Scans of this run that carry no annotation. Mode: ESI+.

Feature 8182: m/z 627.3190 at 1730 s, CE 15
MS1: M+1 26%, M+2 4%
strong (>30%): 341.092 264.063 192.042
medium (5-30%): 596.540 589.558 579.520 574.897 542.677 540.744 527.280 473.914 467.933 465.443 439.711 423.750 360.706 354.163 350.918 344.100 342.096 324.091 323.082 235.118 210.053 158.208 114.040 112.074 99.986

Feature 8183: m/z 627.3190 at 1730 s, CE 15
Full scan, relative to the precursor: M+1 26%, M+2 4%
strong (>30%): 341.093 264.063 192.042
medium (5-30%): 613.996 609.866 602.933 563.517 556.745 547.819 516.141 495.228 452.319 437.311 354.385 342.114 342.094 323.086 323.077 285.809 243.116 222.052 183.114 166.087 165.036 143.086 132.049 98.982 91.056

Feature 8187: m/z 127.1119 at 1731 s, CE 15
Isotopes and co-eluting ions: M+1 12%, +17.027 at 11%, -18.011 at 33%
strong (>30%): 125.568 63.874

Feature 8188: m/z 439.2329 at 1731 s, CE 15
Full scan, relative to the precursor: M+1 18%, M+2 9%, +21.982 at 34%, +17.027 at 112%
strong (>30%): 423.284 414.488 390.148 376.412 361.217 345.230 325.010 301.175 301.043 294.339 292.084 265.034 253.141 249.135 245.139 230.990 221.007 211.149 208.971 205.162 195.113 131.084 117.136 113.059 109.025 99.080 99.044 71.048

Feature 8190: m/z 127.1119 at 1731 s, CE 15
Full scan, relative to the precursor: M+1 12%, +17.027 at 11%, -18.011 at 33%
strong (>30%): 103.053 101.040

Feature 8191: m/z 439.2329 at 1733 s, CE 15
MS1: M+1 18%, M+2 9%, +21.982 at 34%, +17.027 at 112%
strong (>30%): 378.129 375.169 350.245 342.221 340.360 305.210 291.194 290.182 263.163 263.108 253.112 229.143 218.062 213.152 165.091 156.094 144.095 143.116 127.041 111.080 101.025 91.055 85.066
medium (5-30%): 404.243 365.289 70.063 53.002

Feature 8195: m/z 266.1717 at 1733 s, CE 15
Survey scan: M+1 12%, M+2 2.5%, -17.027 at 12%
strong (>30%): 224.119 213.037 210.100 208.139 184.033 180.110 180.083 145.098 112.924 110.972 98.057 95.087
medium (5-30%): 266.174 263.228 242.074 241.065 238.087 221.164 200.117 178.080 178.076 177.093 163.110 149.041 132.080 121.104 103.011 91.054

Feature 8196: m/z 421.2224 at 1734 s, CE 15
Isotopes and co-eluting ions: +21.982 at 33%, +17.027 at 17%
strong (>30%): 406.885 403.250 395.202 389.316 360.264 319.225 308.296 302.085 288.234 265.137 235.117 232.113 223.122 207.101 179.102 171.116 101.023 98.061 95.053 83.086 82.051
medium (5-30%): 393.273 366.941 258.861 254.121 252.130 189.125 150.023

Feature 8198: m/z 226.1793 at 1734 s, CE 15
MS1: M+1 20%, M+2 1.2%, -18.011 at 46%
strong (>30%): 211.055 181.177 168.141 166.155 157.069 147.994 128.063 119.084 115.052 109.101 107.087 105.071 96.090
medium (5-30%): 202.080 185.084 136.107 109.063 103.054

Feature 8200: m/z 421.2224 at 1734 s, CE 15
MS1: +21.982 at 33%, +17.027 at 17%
strong (>30%): 418.811 403.281 391.306 365.233 361.791 335.184 326.921 319.189 315.157 308.156 279.150 266.911 260.938 228.134 203.100 194.175 193.126 190.131 157.098 134.974 133.084 124.118 121.100 105.074 99.008 95.087 94.074 80.015

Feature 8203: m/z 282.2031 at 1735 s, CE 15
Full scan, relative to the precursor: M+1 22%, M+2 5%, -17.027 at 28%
strong (>30%): 264.176 264.158 257.109 251.177 250.183 250.171 249.118 244.002 231.139 221.048 209.087 190.157 185.120 178.066 171.088 165.070 142.156 133.066 128.063 119.049 111.044 103.054 98.063 91.051 86.097 79.054

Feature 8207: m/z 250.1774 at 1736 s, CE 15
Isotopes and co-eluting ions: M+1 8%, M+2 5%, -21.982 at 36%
strong (>30%): 238.025 236.046 222.104 195.083 192.158 187.794 183.973 180.980 171.801 163.066 162.910 157.091 140.941 139.055 138.090 134.104 132.052 130.080 130.075 123.081 119.085 112.085 107.100 107.084 105.068 103.055 100.030 61.086

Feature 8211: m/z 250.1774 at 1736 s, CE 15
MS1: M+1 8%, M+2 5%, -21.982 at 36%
strong (>30%): 234.052 224.199 222.115 215.023 213.168 191.132 156.095 146.072 143.085 136.882 133.102 128.065 125.047 124.076 119.082 117.067 113.061 95.047
medium (5-30%): 206.153 205.128 191.140 190.134 132.077 122.059 120.086 82.019 80.981 77.040

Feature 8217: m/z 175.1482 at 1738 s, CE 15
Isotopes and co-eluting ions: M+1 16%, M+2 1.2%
strong (>30%): 145.063 136.140 124.834 122.019 119.086 107.860 99.877 92.026 80.949
medium (5-30%): 156.816 149.024 142.075 138.002 136.084 133.898 133.073 130.870 119.895 117.025 108.129 93.035 90.908 89.086 86.957 65.038 64.946

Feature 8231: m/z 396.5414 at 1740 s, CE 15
strong (>30%): 380.309 380.139 376.908 372.722 363.173 340.376 310.993 297.692 296.294 285.879 278.133 267.832 262.912 210.224 208.053 185.120 150.065 135.080 132.060 132.004 130.045 126.913 114.843 91.054 88.008 63.094 62.999 52.010

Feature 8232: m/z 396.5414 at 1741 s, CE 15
strong (>30%): 361.895 351.104 343.237 319.145 316.944 297.179 296.295 294.289 289.285 270.100 269.105 257.771 231.165 215.144 169.095 136.060 111.081 57.937
medium (5-30%): 385.929 382.216 337.962 297.230 242.119 208.981 208.115 134.995 131.087 125.096

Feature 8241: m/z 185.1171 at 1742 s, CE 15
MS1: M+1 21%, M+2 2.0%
strong (>30%): 170.107 153.073 152.085 152.063 147.082 144.085 129.089 117.068 116.109 69.031

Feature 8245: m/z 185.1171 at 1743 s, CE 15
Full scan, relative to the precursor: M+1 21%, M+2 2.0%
strong (>30%): 172.046 170.105 153.069 145.069 142.051 141.068 129.068 128.064 119.086 115.052 81.069

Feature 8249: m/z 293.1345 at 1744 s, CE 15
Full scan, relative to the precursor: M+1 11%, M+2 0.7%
strong (>30%): 274.216 253.107 235.114 233.172 227.120 220.130 209.176 200.093 198.097 189.172 178.128 176.105 173.094 168.082 164.197 164.074 162.103 161.098 151.111 135.117 127.079 123.103 109.065 105.067 91.053 81.069 77.015 67.053

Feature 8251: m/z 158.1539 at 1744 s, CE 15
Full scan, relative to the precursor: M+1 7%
strong (>30%): 143.085 129.070 128.062 122.072 102.092 88.076 79.055

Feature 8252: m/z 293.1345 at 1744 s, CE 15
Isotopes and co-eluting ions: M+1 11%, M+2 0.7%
strong (>30%): 263.067 251.049 232.172 221.142 207.961 185.121 179.063 178.087 168.061 165.061 164.072 161.096 159.068 153.070 152.060 149.100 149.068 149.057 145.103 135.119 125.097 123.079 122.061 119.087 119.081 109.064 107.074 106.073

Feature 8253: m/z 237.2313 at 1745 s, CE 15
strong (>30%): 237.232 221.200
medium (5-30%): 222.209 207.030 192.983 191.000 182.177 181.171 172.092 164.104 137.096 94.065
weak (<5%): 222.120 207.077 207.066 193.019 183.121 180.216 176.983 167.109 151.124 145.043 138.114 137.110 126.056 122.083 116.003 79.056

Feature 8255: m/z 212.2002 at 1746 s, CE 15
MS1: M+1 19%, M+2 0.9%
strong (>30%): 212.202 212.197 205.249 205.168 195.875 194.038 184.037 181.112 180.024 175.884 167.083 156.091 156.046 142.062 141.068 129.127 122.045 117.979 109.861 103.119 88.999 88.066 85.949 78.890 71.940 68.984 61.019 54.013

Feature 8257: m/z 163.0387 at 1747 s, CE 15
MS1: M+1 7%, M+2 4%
strong (>30%): 148.088 138.071 135.047 123.069 117.035 115.051 108.088 107.059 105.069

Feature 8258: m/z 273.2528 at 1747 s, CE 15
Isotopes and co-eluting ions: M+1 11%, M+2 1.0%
strong (>30%): 212.204 212.200
medium (5-30%): 273.251 257.102 234.186 213.204 213.195 209.208 202.072 201.047 199.072 167.086 152.110 146.094 143.050 141.069 115.094 111.080 93.035 91.054 79.069
weak (<5%): 257.151 245.120 228.188 217.093 155.140 109.065 69.071

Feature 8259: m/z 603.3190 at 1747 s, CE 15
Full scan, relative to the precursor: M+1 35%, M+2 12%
strong (>30%): 341.094 341.087 264.062 192.041
medium (5-30%): 587.377 585.643 549.326 542.254 408.353 399.208 383.210 343.950 343.081 323.369 303.134 303.119 303.009 278.977 243.119 210.054 193.045 166.082 159.117 155.104 151.110 124.078 114.037 85.064

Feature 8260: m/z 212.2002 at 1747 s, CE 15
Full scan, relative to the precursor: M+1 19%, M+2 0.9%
strong (>30%): 212.200 145.100 144.085 96.080

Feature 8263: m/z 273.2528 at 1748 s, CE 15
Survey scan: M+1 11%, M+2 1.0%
strong (>30%): 213.204 212.201 212.197 175.107 155.085 123.072
medium (5-30%): 259.144 258.158 256.178 231.097 202.086 190.068 184.083 179.006 165.073 158.109 155.144 149.097 147.076 147.068 142.075 124.084 122.104 115.092 115.054 109.101 107.075 87.026

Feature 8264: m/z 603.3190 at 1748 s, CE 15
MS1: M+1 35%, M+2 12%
strong (>30%): 341.091 264.064 192.040
medium (5-30%): 585.111 528.560 486.853 392.712 385.226 352.227 342.096 341.854 323.083 320.131 275.199 265.067 263.191 248.193 222.051 210.049 192.046 184.136 137.093 113.059 98.986 96.080 93.068 84.078 81.070

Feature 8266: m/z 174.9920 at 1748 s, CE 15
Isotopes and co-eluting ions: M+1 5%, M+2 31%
strong (>30%): 171.190 162.828 152.151 152.058 151.931 149.126 149.023 145.846 144.876 144.054 141.957 141.873 138.179 136.015 129.072 118.088 105.072 94.889 93.070 91.986 89.923 82.973 79.028 69.934 63.085 62.085 55.082 54.042

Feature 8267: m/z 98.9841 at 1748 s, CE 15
strong (>30%): 98.986 76.677 65.159

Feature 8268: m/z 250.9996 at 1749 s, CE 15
strong (>30%): 240.123 233.035 138.055 137.098 119.087 105.068 98.983
medium (5-30%): 235.211 231.282 206.193 197.092 195.080 191.139 190.158 183.183 183.085 180.096 167.083 164.073 151.119 142.080 142.075 139.056 135.116 133.088 126.095 81.071 80.976

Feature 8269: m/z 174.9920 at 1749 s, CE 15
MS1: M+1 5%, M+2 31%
strong (>30%): 173.084 159.121 133.067 129.069 105.117
medium (5-30%): 150.048 142.072 130.065 116.063 115.057 85.064

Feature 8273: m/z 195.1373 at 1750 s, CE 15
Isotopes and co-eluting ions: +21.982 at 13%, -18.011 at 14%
strong (>30%): 182.179 182.033 173.929 173.068 172.101 167.949 166.075 166.065 165.907 164.843 163.036 154.079 153.086 151.124 150.186 135.043 133.939 133.027 127.041 119.086 118.062 115.052 108.845 99.992 94.107 93.068 88.009 62.981

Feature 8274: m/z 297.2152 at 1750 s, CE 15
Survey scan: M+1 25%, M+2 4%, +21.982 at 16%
strong (>30%): 252.190 196.133 140.070
medium (5-30%): 293.900 271.152 253.199 229.017 224.131 211.114 199.072 198.152 184.130 180.102 176.139 165.072 162.094 150.130 150.056 141.072 140.076 131.082 122.099 122.062 119.085 108.088 105.074 95.051 80.050

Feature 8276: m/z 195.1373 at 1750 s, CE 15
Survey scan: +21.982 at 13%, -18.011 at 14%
strong (>30%): 182.074 163.042 77.037
medium (5-30%): 195.136 181.114 181.066 171.083 166.076 158.031 156.089 153.067 151.150 135.040 133.028 131.082 128.062 127.052 120.087 116.059 110.069 92.024 77.041

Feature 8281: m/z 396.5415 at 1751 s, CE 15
strong (>30%): 360.209 354.705 307.134 302.277 300.887 297.735 279.171 269.105 262.910 239.157 213.214 210.198 203.108 185.932 178.069 177.070 171.069 153.090 145.102 143.072 139.113 133.105 127.075 125.062 123.080 83.046
medium (5-30%): 70.028 60.953

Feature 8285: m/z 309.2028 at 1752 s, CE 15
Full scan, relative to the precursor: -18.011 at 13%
strong (>30%): 281.052 278.170 277.178 265.174 247.215 232.041 229.126 197.187 187.909 177.132 169.126 160.087 154.056 147.119 142.050 133.907 131.853 117.068 115.094 109.145 97.065 95.972 91.058 91.054 88.096 66.938 61.971 53.046

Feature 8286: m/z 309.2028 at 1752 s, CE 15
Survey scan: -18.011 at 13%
strong (>30%): 309.205 266.245 264.181 263.211 259.163 251.043 251.032 248.185 245.150 244.168 232.994 220.094 184.084 181.080 178.998 165.067 150.129 142.079 138.054 124.121 123.080 115.093 114.054 109.029 108.045 91.054 73.047 67.055

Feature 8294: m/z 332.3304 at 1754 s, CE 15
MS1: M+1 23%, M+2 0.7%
strong (>30%): 332.334 320.064 301.169 240.270 175.114
medium (5-30%): 318.241 315.186 300.169 299.197 299.159 287.148 285.138 273.139 273.082 262.038 241.275 236.113 231.073 215.161 209.153 203.089 157.099 156.094 149.096 133.101 91.054 71.050 69.070

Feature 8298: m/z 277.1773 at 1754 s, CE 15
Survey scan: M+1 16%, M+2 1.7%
strong (>30%): 259.144 235.170 228.979 227.271 217.084 209.208 206.236 202.149 201.924 201.044 193.167 188.206 175.077 165.070 160.124 131.087 128.060 126.888 123.117 115.935 107.085 82.091 82.057 73.081 65.038 65.034 59.076 50.003

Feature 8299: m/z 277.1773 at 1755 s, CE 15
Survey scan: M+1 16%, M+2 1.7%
strong (>30%): 259.186 201.044 173.047 165.071 163.171 149.021 133.100
medium (5-30%): 275.111 236.174 235.226 235.176 234.192 232.147 226.134 215.087 202.049 188.078 183.115 179.106 178.125 176.109 163.150 159.079 151.110 128.060 121.089 120.083 117.069

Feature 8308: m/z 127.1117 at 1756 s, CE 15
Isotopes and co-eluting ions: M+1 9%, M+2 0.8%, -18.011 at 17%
strong (>30%): 124.952 124.102 119.122 115.052 112.064 110.890 110.855 104.108 104.006 94.021 85.041 80.045 70.975 61.924 57.991 55.901
medium (5-30%): 96.064 75.983 57.933

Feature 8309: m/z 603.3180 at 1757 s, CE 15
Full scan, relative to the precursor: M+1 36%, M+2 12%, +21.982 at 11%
strong (>30%): 341.091 264.062 192.042
medium (5-30%): 342.093 323.081 316.382 265.066 258.318 243.119 222.050 210.055 210.047
weak (<5%): 343.095 166.086 125.096 124.077 112.076 98.984

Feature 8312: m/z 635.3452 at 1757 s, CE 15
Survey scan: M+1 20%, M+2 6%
strong (>30%): 523.352 261.126
medium (5-30%): 526.350 525.354 524.364 524.350 462.327 309.282 309.276 243.118 184.095 184.075 142.086
weak (<5%): 269.303 263.124 243.109 132.052 117.070 91.056

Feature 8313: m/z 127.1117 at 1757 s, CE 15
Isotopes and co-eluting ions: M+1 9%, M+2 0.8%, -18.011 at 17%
strong (>30%): 102.045

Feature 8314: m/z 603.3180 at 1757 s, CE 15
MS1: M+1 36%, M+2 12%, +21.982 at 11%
strong (>30%): 341.092 264.062 192.042
medium (5-30%): 603.320 343.091 342.098 323.081 265.070 243.116 222.053 213.111 166.087 166.083 164.048 124.076 114.037
weak (<5%): 227.125 210.054 193.048 125.095

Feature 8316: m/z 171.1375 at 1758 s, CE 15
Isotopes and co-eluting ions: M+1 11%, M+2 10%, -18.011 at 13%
strong (>30%): 157.089 144.090 143.038 131.085 130.067 128.064 115.053 105.071

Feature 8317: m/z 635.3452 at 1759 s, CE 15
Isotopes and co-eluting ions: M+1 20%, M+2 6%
strong (>30%): 523.353
medium (5-30%): 525.361 525.350 524.369 524.359 309.280 309.273 261.126 184.098
weak (<5%): 635.342 123.116

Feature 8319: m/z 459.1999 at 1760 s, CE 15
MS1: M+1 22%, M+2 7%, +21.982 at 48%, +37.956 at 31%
strong (>30%): 249.109
medium (5-30%): 439.247 420.301 376.197 371.664 367.418 366.411 366.404 365.237 354.109 351.847 326.685 325.192 311.182 305.975 266.191 259.100 250.115 247.914 221.158 220.973 174.003 167.107 130.984 127.110 127.049 64.049 61.954

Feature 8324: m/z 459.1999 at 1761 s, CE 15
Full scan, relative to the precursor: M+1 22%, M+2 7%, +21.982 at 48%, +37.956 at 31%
strong (>30%): 249.109
medium (5-30%): 427.287 366.411 347.076 338.234 334.113 333.097 332.180 288.710 287.163 251.127 235.134 222.969 202.961 202.955 195.111 184.096 167.104 163.040 146.105 109.103 107.085
weak (<5%): 353.227 273.159 197.119 143.085 81.071 70.066

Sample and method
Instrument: Waters SYNAPT G2-S
